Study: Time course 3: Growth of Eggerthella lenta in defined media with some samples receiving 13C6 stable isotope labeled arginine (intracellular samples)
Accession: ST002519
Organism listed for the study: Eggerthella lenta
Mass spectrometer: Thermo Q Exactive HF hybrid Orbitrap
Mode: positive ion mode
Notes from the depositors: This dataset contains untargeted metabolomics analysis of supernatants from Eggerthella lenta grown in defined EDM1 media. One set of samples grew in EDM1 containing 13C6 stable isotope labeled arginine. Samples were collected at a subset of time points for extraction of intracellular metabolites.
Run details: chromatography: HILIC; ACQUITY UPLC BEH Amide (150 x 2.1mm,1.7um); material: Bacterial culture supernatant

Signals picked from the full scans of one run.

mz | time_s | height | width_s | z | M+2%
200.1645 | 423 | 2.0e5 | 15 | - | -
115.1232 | 423 | 1.1e5 | 9 | - | -
117.1386 | 423 | 7.9e4 | 8 | - | -
125.0711 | 423 | 6.9e4 | 7 | - | -
214.1260 | 423 | 5.7e4 | 4 | - | -
214.0472 | 423 | 5.7e4 | 5 | - | -
75.0936 | 423 | 4.7e4 | 22 | - | -
128.1183 | 424 | 2.8e5 | 30 | - | -
214.1089 | 424 | 2.6e5 | 7 | - | -
214.0357 | 424 | 1.6e5 | 4 | - | -
85.0762 | 424 | 1.4e5 | 11 | - | -
73.0762 | 424 | 1.4e5 | 9 | - | -
196.1800 | 424 | 1.4e5 | 10 | - | -
83.0605 | 424 | 1.0e5 | 41 | - | -
60.0640 | 424 | 8.2e4 | 21 | - | -
88.1122 | 424 | 7.8e4 | 41 | - | -
60.0559 | 424 | 7.0e4 | 4 | - | -
139.0503 | 424 | 5.2e4 | 4 | - | -
196.1553 | 424 | 5.0e4 | 4 | - | -
214.1224 | 424 | 4.9e4 | 4 | - | -
109.0762 | 424 | 4.8e4 | 3 | - | -
77.0390 | 424 | 5.5e5 | 13 | - | -
144.9824 | 424 | 3.6e5 | 37 | - | -
135.0804 | 424 | 7.0e4 | 6 | - | -
203.2237 | 424 | 7.0e4 | 5 | - | -
130.1592 | 424 | 5.4e4 | 6 | - | -
99.0918 | 425 | 4.6e4 | 7 | - | -
182.0817 | 426 | 2.7e5 | 3 | - | -
207.1421 | 427 | 1.1e5 | 4 | - | -
192.0403 | 427 | 1.1e5 | 6 | - | -
439.0337 | 427 | 8.9e4 | 5 | - | -
274.8737 | 427 | 8.5e4 | 6 | - | -
97.9689 | 427 | 8.1e4 | 17 | - | -
116.8910 | 427 | 5.4e4 | 5 | - | -
86.3213 | 427 | 4.7e4 | 4 | - | -
232.0272 | 428 | 3.8e5 | 4 | - | -
156.0425 | 428 | 3.6e5 | 3 | - | -
269.9831 | 428 | 2.8e5 | 6 | - | -
115.0757 | 428 | 1.9e5 | 3 | - | -
148.0975 | 428 | 1.2e5 | 3 | - | -
447.2032 | 428 | 1.2e5 | 2 | - | -
448.2104 | 428 | 1.1e5 | 3 | - | -
357.0723 | 428 | 1.1e5 | 3 | - | -
180.1598 | 428 | 1.0e5 | 13 | - | -
139.9151 | 428 | 9.6e4 | 6 | - | -
237.0871 | 428 | 8.9e4 | 3 | - | -
184.1337 | 428 | 8.6e4 | 14 | - | -
362.1139 | 428 | 6.9e4 | 4 | - | -
578.2976 | 428 | 6.7e4 | 3 | - | -
197.1673 | 428 | 6.3e4 | 8 | - | -
363.1218 | 428 | 5.9e4 | 3 | - | -
643.2909 | 428 | 5.9e4 | 6 | - | -
259.9542 | 428 | 4.8e4 | 5 | - | -
400.0699 | 428 | 4.6e4 | 5 | - | -
345.1848 | 428 | 6.4e5 | 4 | 1 | -
214.1157 | 428 | 1.3e5 | 17 | - | -
80.0496 | 428 | 9.3e4 | 4 | - | -
317.1161 | 428 | 8.1e4 | 3 | - | -
322.0552 | 428 | 7.4e4 | 3 | - | -
485.1593 | 428 | 5.9e4 | 3 | - | -
75.0318 | 428 | 5.7e4 | 3 | - | -
170.0965 | 428 | 5.6e4 | 38 | - | -
264.8452 | 428 | 5.5e4 | 9 | - | -
85.8717 | 428 | 5.0e4 | 4 | - | -
70.0653 | 429 | 6.7e5 | 4 | - | -
132.5321 | 429 | 1.8e5 | 4 | - | -
131.6747 | 429 | 1.6e5 | 4 | - | -
132.5290 | 429 | 1.4e5 | 4 | - | -
167.1544 | 429 | 4.8e4 | 26 | - | -
221.0925 | 429 | 6.0e5 | 3 | 1 | -
97.0762 | 429 | 4.4e5 | 3 | - | -
214.0707 | 429 | 2.9e5 | 6 | - | -
84.0809 | 429 | 2.0e5 | 31 | - | -
214.1448 | 429 | 2.0e5 | 18 | - | -
196.1592 | 429 | 1.4e5 | 15 | - | -
198.1768 | 429 | 1.2e5 | 4 | - | -
141.1389 | 429 | 5.4e4 | 11 | - | -
217.0980 | 429 | 5.1e4 | 4 | - | -
137.0690 | 430 | 1.1e5 | 3 | - | -
228.1966 | 430 | 6.8e4 | 13 | - | -
214.0349 | 431 | 1.7e5 | 4 | - | -
72.0809 | 432 | 7.5e5 | 8 | - | -
196.1616 | 432 | 1.4e5 | 4 | - | -
196.1593 | 432 | 1.2e5 | 4 | - | -
134.1176 | 432 | 1.1e5 | 23 | - | -
214.0604 | 432 | 9.2e4 | 8 | - | -
136.0219 | 432 | 5.2e4 | 6 | - | -
88.0951 | 432 | 4.5e4 | 29 | - | -
266.1520 | 432 | 4.4e4 | 9 | - | -
214.0706 | 432 | 2.6e5 | 10 | - | -
259.1481 | 432 | 1.9e5 | 37 | - | -
111.0918 | 432 | 1.9e5 | 19 | - | -
196.1806 | 432 | 1.1e5 | 8 | - | -
130.0978 | 432 | 8.8e4 | 37 | - | -
60.0559 | 432 | 7.6e4 | 12 | - | -
125.0712 | 432 | 7.5e4 | 26 | - | -
127.0868 | 432 | 6.6e4 | 22 | - | -
62.0603 | 432 | 6.5e4 | 4 | - | -
164.1366 | 432 | 5.6e4 | 26 | - | -
130.1592 | 432 | 5.2e4 | 26 | - | -
143.1184 | 432 | 4.4e4 | 4 | - | -
200.1149 | 433 | 5.2e4 | 2 | - | -
210.1971 | 433 | 4.4e4 | 13 | - | -
213.2076 | 434 | 5.6e4 | 9 | - | -
138.1027 | 435 | 4.6e5 | 3 | - | -
142.9965 | 435 | 1.0e5 | 40 | - | -
215.1051 | 435 | 9.5e4 | 8 | - | -
98.0714 | 435 | 8.3e4 | 10 | - | -
129.1024 | 435 | 7.6e4 | 37 | - | -
125.1075 | 435 | 7.5e4 | 29 | - | -
102.0915 | 435 | 7.5e4 | 26 | - | -
170.1291 | 435 | 7.4e4 | 32 | - | -
198.1238 | 435 | 6.8e4 | 9 | - | -
150.1127 | 435 | 6.5e4 | 20 | - | -
135.0805 | 435 | 5.3e4 | 28 | - | -
174.1280 | 435 | 5.0e4 | 26 | - | -
141.9587 | 435 | 2.9e5 | 22 | - | -
88.0758 | 435 | 2.0e5 | 29 | - | -
196.1800 | 435 | 1.0e5 | 4 | - | -
215.1028 | 435 | 9.4e4 | 6 | - | -
214.1514 | 435 | 8.2e4 | 3 | - | -
217.0981 | 435 | 5.4e4 | 12 | - | -
231.1302 | 435 | 5.1e4 | 5 | - | -
182.9854 | 436 | 2.8e5 | 26 | - | -
90.0551 | 436 | 2.7e5 | 15 | - | -
214.1123 | 436 | 1.8e5 | 12 | - | -
146.9806 | 436 | 1.5e5 | 23 | - | -
214.9719 | 436 | 1.2e5 | 10 | - | -
213.2129 | 436 | 1.1e5 | 8 | - | -
159.9695 | 436 | 7.4e4 | 9 | - | -
77.0390 | 437 | 4.8e5 | 3 | - | -
196.1798 | 437 | 1.1e5 | 14 | - | -
152.0476 | 437 | 6.1e4 | 26 | - | -
172.9567 | 437 | 5.6e4 | 6 | - | -
118.0679 | 437 | 4.4e4 | 6 | - | -
214.2118 | 437 | 4.3e4 | 12 | - | -
136.0759 | 438 | 6.0e5 | 8 | 1 | -
198.1769 | 438 | 1.2e5 | 6 | - | -
117.1024 | 438 | 9.8e4 | 41 | - | -
113.1075 | 438 | 9.7e4 | 20 | - | -
171.1130 | 439 | 1.8e5 | 3 | - | -
214.9774 | 439 | 6.3e4 | 9 | - | -
163.0538 | 440 | 2.5e5 | 3 | - | -
145.0975 | 440 | 1.6e5 | 5 | - | -
122.0966 | 440 | 1.1e5 | 43 | - | -
237.0359 | 440 | 1.0e5 | 6 | - | -
249.9830 | 440 | 9.0e4 | 7 | - | -
225.9703 | 440 | 7.5e4 | 4 | - | -
248.9754 | 440 | 6.7e4 | 7 | - | -
157.1337 | 440 | 6.1e4 | 30 | - | -
99.0918 | 440 | 5.8e4 | 30 | - | -
231.1030 | 440 | 4.9e4 | 4 | - | -
139.0504 | 440 | 4.8e4 | 25 | - | -
170.0274 | 440 | 4.6e4 | 29 | - | -
151.0581 | 441 | 7.8e5 | 3 | - | -
61.0109 | 441 | 4.2e5 | 3 | - | -
353.0291 | 441 | 2.7e5 | 4 | - | -
194.0226 | 441 | 2.5e5 | 5 | - | -
209.9966 | 441 | 1.6e5 | 6 | - | -
502.0804 | 441 | 1.2e5 | 4 | - | -
390.9848 | 441 | 1.2e5 | 4 | - | -
271.9656 | 441 | 1.2e5 | 7 | - | -
377.0116 | 441 | 1.0e5 | 4 | - | -
287.9394 | 441 | 8.4e4 | 6 | - | -
392.9846 | 441 | 6.3e4 | 3 | - | -
150.5764 | 441 | 6.0e4 | 4 | - | -
149.5437 | 441 | 5.9e4 | 3 | - | -
105.0370 | 441 | 5.4e4 | 3 | - | -
355.0284 | 441 | 5.2e4 | 5 | - | -
105.0006 | 441 | 4.9e4 | 4 | - | -
234.1154 | 441 | 4.9e4 | 27 | - | -
87.0264 | 441 | 3.2e5 | 4 | - | -
375.0110 | 441 | 1.8e5 | 4 | - | -
134.0312 | 441 | 1.6e5 | 3 | - | -
196.1593 | 441 | 1.1e5 | 22 | - | -
352.0213 | 441 | 7.2e4 | 4 | - | -
363.1409 | 441 | 6.0e4 | 3 | - | -
89.0421 | 441 | 5.5e4 | 4 | - | -
501.0719 | 441 | 4.8e4 | 3 | - | -
85.0286 | 441 | 4.8e4 | 4 | - | -
148.0431 | 442 | 9.8e4 | 6 | - | -
170.1176 | 442 | 4.5e4 | 9 | - | -
63.7734 | 443 | 1.2e5 | 4 | - | -
138.0553 | 443 | 1.0e5 | 3 | - | -
63.7745 | 443 | 9.0e4 | 4 | - | -
221.0928 | 443 | 8.0e4 | 5 | - | -
245.0048 | 443 | 7.3e4 | 7 | - | -
379.0069 | 443 | 5.0e4 | 4 | - | -
122.0813 | 444 | 1.0e5 | 10 | - | -
239.9543 | 444 | 6.8e4 | 7 | - | -
198.1770 | 444 | 1.2e5 | 9 | - | -
126.0664 | 444 | 5.6e4 | 4 | - | -
86.0602 | 445 | 1.4e5 | 7 | - | -
214.1191 | 445 | 6.2e4 | 5 | - | -
103.0867 | 445 | 5.0e4 | 4 | - | -
156.0770 | 445 | 4.7e4 | 3 | - | -
87.0919 | 446 | 8.2e5 | 3 | - | -
210.1244 | 446 | 2.0e5 | 4 | - | -
182.0817 | 446 | 1.0e5 | 3 | - | -
215.1049 | 447 | 6.1e4 | 3 | - | -
214.1266 | 447 | 5.2e4 | 6 | - | -
159.9695 | 448 | 6.6e4 | 11 | - | -
172.0972 | 448 | 4.4e4 | 3 | - | -
172.9567 | 448 | 4.4e4 | 11 | - | -
105.0370 | 448 | 1.5e5 | 2 | - | -
122.0636 | 449 | 2.6e5 | 4 | - | -
115.0868 | 450 | 7.4e5 | 7 | - | -
132.1045 | 450 | 1.1e5 | 3 | - | -
77.0390 | 451 | 4.4e5 | 8 | - | -
106.0865 | 451 | 1.6e5 | 7 | - | -
196.1800 | 451 | 8.9e4 | 12 | - | -
195.1216 | 451 | 5.9e4 | 23 | - | -
223.1663 | 451 | 4.9e4 | 3 | - | -
141.0660 | 451 | 4.7e4 | 5 | - | -
115.0868 | 452 | 8.1e5 | 2 | - | -
124.0872 | 452 | 5.9e5 | 3 | 1 | -
140.9959 | 452 | 4.5e4 | 12 | - | -
72.0811 | 453 | 5.8e5 | 4 | - | -
194.1181 | 453 | 2.9e5 | 27 | - | -
84.0809 | 453 | 1.6e5 | 8 | - | -
214.0673 | 453 | 1.4e5 | 10 | - | -
196.1616 | 453 | 8.1e4 | 7 | - | -
214.1229 | 453 | 7.7e4 | 6 | - | -
184.9855 | 453 | 6.6e4 | 12 | - | -
147.0896 | 453 | 5.8e4 | 4 | - | -
214.0605 | 453 | 5.1e4 | 9 | - | -
70.0653 | 454 | 3.6e5 | 7 | - | -
111.0918 | 454 | 1.5e5 | 8 | - | -
128.0708 | 456 | 7.9e4 | 10 | - | -
214.1295 | 456 | 5.1e4 | 4 | - | -
242.9261 | 456 | 4.4e4 | 3 | - | -
116.0628 | 457 | 3.8e5 | 2 | - | -
116.0518 | 457 | 1.5e5 | 4 | - | -
105.0700 | 457 | 1.4e5 | 27 | - | -
89.1074 | 457 | 1.2e5 | 4 | - | -
114.0551 | 457 | 8.7e4 | 20 | - | -
114.1280 | 457 | 6.4e4 | 5 | - | -
133.1102 | 457 | 6.3e4 | 2 | - | -
217.0979 | 457 | 5.3e4 | 2 | - | -
231.0913 | 457 | 4.4e5 | 5 | - | -
363.0907 | 457 | 1.4e5 | 9 | - | -
214.0638 | 457 | 8.2e4 | 10 | - | -
158.0965 | 457 | 6.1e4 | 5 | - | -
363.0235 | 457 | 5.6e4 | 4 | - | -
233.1222 | 457 | 5.4e4 | 4 | - | -
116.0467 | 458 | 7.1e5 | 4 | - | -
214.0301 | 458 | 1.4e5 | 9 | - | -
130.0500 | 458 | 8.3e4 | 11 | - | -
119.0492 | 459 | 9.4e4 | 4 | - | -
230.0379 | 460 | 7.0e5 | 4 | - | -
362.9269 | 460 | 6.2e5 | 3 | - | -
165.0550 | 460 | 6.0e5 | 5 | - | -
136.0759 | 460 | 5.9e5 | 6 | - | -
434.0010 | 460 | 5.3e5 | 3 | - | -
294.9394 | 460 | 5.1e5 | 3 | - | -
362.0203 | 460 | 5.1e5 | 5 | - | -
366.0128 | 460 | 5.0e5 | 3 | - | -
431.9848 | 460 | 4.8e5 | 5 | - | -
240.0958 | 460 | 4.2e5 | 6 | - | -
501.9878 | 460 | 3.0e5 | 3 | - | -
499.9726 | 460 | 2.4e5 | 4 | - | -
571.0459 | 460 | 2.4e5 | 5 | - | -
569.9749 | 460 | 2.2e5 | 2 | - | -
158.0196 | 460 | 2.1e5 | 13 | - | -
294.0329 | 460 | 1.7e5 | 5 | - | -
498.9021 | 460 | 1.5e5 | 3 | - | -
437.0864 | 460 | 1.5e5 | 3 | - | -
211.0694 | 460 | 1.4e5 | 6 | - | -
220.1676 | 460 | 1.3e5 | 6 | - | -
642.1191 | 460 | 1.2e5 | 4 | - | -
639.0327 | 460 | 1.1e5 | 3 | - | -
165.1316 | 460 | 1.1e5 | 10 | - | -
573.0613 | 460 | 1.0e5 | 3 | - | -
567.9608 | 460 | 9.3e4 | 4 | - | -
192.0610 | 460 | 7.7e4 | 7 | - | -
293.9942 | 460 | 5.7e4 | 4 | - | -
567.0529 | 460 | 4.9e4 | 5 | - | -
363.9972 | 460 | 6.6e5 | 4 | - | -
435.0712 | 460 | 4.0e5 | 5 | - | -
218.1138 | 460 | 3.5e5 | 9 | - | -
218.1520 | 460 | 3.3e5 | 4 | - | -
430.9145 | 460 | 3.0e5 | 3 | - | -
503.0588 | 460 | 2.7e5 | 6 | - | -
501.0428 | 460 | 2.5e5 | 6 | - | -
123.0444 | 460 | 1.6e5 | 6 | - | -
369.0990 | 460 | 1.5e5 | 6 | - | -
569.0300 | 460 | 1.3e5 | 6 | - | -
430.0078 | 460 | 1.1e5 | 4 | - | -
304.0592 | 460 | 9.4e4 | 2 | - | -
637.0178 | 460 | 8.6e4 | 4 | - | -
71.0731 | 460 | 8.1e4 | 8 | - | -
100.0395 | 460 | 6.8e4 | 24 | - | -
274.0277 | 460 | 5.3e4 | 3 | - | -
115.7186 | 461 | 4.4e5 | 4 | - | -
640.1035 | 461 | 2.0e5 | 5 | 1 | -
574.1322 | 461 | 1.4e5 | 3 | - | -
87.0442 | 461 | 6.4e4 | 5 | - | -
118.4479 | 462 | 2.0e5 | 6 | - | -
711.1772 | 462 | 1.3e5 | 4 | - | -
297.0131 | 462 | 1.3e5 | 7 | - | -
367.0835 | 462 | 6.0e5 | 5 | - | -
331.1691 | 462 | 4.8e5 | 6 | 1 | -
433.0552 | 462 | 4.5e5 | 6 | - | -
502.1135 | 462 | 3.5e5 | 4 | - | -
504.1287 | 462 | 2.8e5 | 6 | - | -
572.1161 | 462 | 2.7e5 | 5 | 1 | -
641.1740 | 462 | 2.6e5 | 3 | - | -
157.0975 | 462 | 2.4e5 | 12 | - | -
201.0874 | 462 | 2.3e5 | 9 | - | -
643.1894 | 462 | 2.1e5 | 3 | - | -
73.0779 | 462 | 1.9e5 | 4 | - | -
709.1610 | 462 | 1.8e5 | 3 | - | -
68.0497 | 462 | 1.8e5 | 3 | - | -
572.6513 | 462 | 1.7e5 | 4 | - | -
96.0810 | 462 | 9.8e4 | 5 | - | -
638.0875 | 462 | 9.3e4 | 5 | - | -
506.1449 | 462 | 8.9e4 | 5 | - | -
161.0319 | 462 | 8.8e4 | 6 | - | -
74.0239 | 462 | 7.5e4 | 10 | - | -
104.8975 | 462 | 6.6e4 | 7 | - | -
116.4227 | 463 | 6.7e5 | 4 | - | -
115.7204 | 463 | 6.3e5 | 3 | - | -
329.1535 | 463 | 5.4e5 | 6 | 1 | -
104.0706 | 463 | 3.5e5 | 10 | - | -
119.0924 | 463 | 2.9e5 | 6 | - | -
438.1572 | 463 | 2.2e5 | 4 | - | -
570.1009 | 463 | 1.6e5 | 5 | 1 | -
180.0747 | 463 | 1.6e5 | 8 | - | -
84.0809 | 463 | 1.5e5 | 30 | - | -
505.6717 | 463 | 1.4e5 | 3 | - | -
189.0872 | 463 | 1.3e5 | 10 | - | -
712.2469 | 463 | 1.3e5 | 2 | - | -
573.6875 | 463 | 1.3e5 | 3 | - | -
80.0496 | 463 | 7.1e4 | 8 | - | -
573.1869 | 464 | 7.3e5 | 3 | 1 | -
412.1437 | 464 | 5.5e5 | 3 | - | -
571.1713 | 464 | 5.5e5 | 3 | 1 | -
77.0390 | 464 | 5.0e5 | 12 | - | -
503.6563 | 464 | 3.4e5 | 3 | - | -
710.2327 | 464 | 2.9e5 | 2 | - | -
214.0327 | 464 | 2.7e5 | 3 | - | -
504.6638 | 464 | 2.5e5 | 3 | - | -
492.6656 | 464 | 2.3e5 | 2 | - | -
275.0984 | 464 | 2.1e5 | 3 | - | -
299.0959 | 464 | 2.0e5 | 4 | - | -
575.2011 | 464 | 1.8e5 | 5 | - | -
639.1583 | 464 | 1.6e5 | 5 | - | -
390.1615 | 464 | 1.1e5 | 4 | - | -
504.1570 | 464 | 8.7e4 | 3 | - | -
143.0818 | 464 | 4.8e5 | 15 | - | -
253.1163 | 464 | 4.6e5 | 3 | - | -
311.2335 | 464 | 2.1e5 | 5 | - | -
176.0089 | 464 | 1.5e5 | 5 | - | -
537.6502 | 464 | 1.0e5 | 3 | - | -
145.0974 | 464 | 8.8e4 | 28 | - | -
170.1177 | 464 | 7.8e4 | 7 | - | -
313.1437 | 465 | 6.2e4 | 27 | - | -
116.0485 | 465 | 5.4e5 | 4 | - | -
120.1035 | 466 | 4.1e5 | 76 | - | -
142.0865 | 466 | 3.1e5 | 63 | - | -
139.1232 | 466 | 2.0e5 | 63 | - | -
161.0924 | 466 | 1.7e5 | 4 | - | -
186.1494 | 466 | 1.6e5 | 26 | - | -
221.0508 | 466 | 1.6e5 | 12 | - | -
128.0708 | 466 | 1.2e5 | 62 | - | -
215.1040 | 466 | 1.1e5 | 16 | - | -
83.0605 | 466 | 1.1e5 | 7 | - | -
101.1075 | 466 | 9.8e4 | 29 | - | -
172.1335 | 466 | 8.7e4 | 12 | - | -
91.0544 | 466 | 7.3e4 | 7 | - | -
115.1231 | 466 | 7.1e4 | 22 | - | -
155.1181 | 466 | 5.2e4 | 4 | - | -
148.0970 | 467 | 4.9e5 | 9 | - | -
158.0964 | 467 | 6.5e4 | 4 | - | -
242.9264 | 467 | 4.4e4 | 7 | - | -
87.0918 | 467 | 7.4e5 | 8 | - | -
120.0810 | 467 | 7.3e5 | 25 | 1 | -
117.1023 | 467 | 1.1e5 | 60 | - | -
102.0914 | 467 | 9.7e4 | 9 | - | -
135.0806 | 467 | 8.4e4 | 61 | - | -
250.1779 | 467 | 7.1e4 | 13 | - | -
103.0543 | 467 | 6.9e4 | 4 | - | -
60.0559 | 467 | 6.8e4 | 14 | - | -
111.0554 | 467 | 5.7e4 | 6 | - | -
165.0637 | 467 | 5.6e4 | 11 | - | -
133.1055 | 468 | 7.5e5 | 28 | - | -
111.0918 | 468 | 2.1e5 | 31 | - | -
87.0999 | 468 | 2.0e5 | 37 | - | -
196.1562 | 468 | 9.2e4 | 8 | - | -
216.9231 | 468 | 7.4e4 | 4 | - | -
200.1644 | 468 | 6.7e4 | 33 | - | -
131.0817 | 468 | 6.1e4 | 17 | - | -
159.0267 | 468 | 5.6e4 | 8 | - | -
139.0501 | 468 | 4.3e4 | 4 | - | -
199.0693 | 468 | 5.9e5 | 14 | - | -
198.1769 | 468 | 1.9e5 | 6 | - | -
252.0455 | 468 | 1.2e5 | 28 | - | -
214.1193 | 468 | 8.7e4 | 3 | - | -
214.0569 | 468 | 8.2e4 | 4 | - | -
88.1122 | 468 | 7.6e4 | 61 | - | -
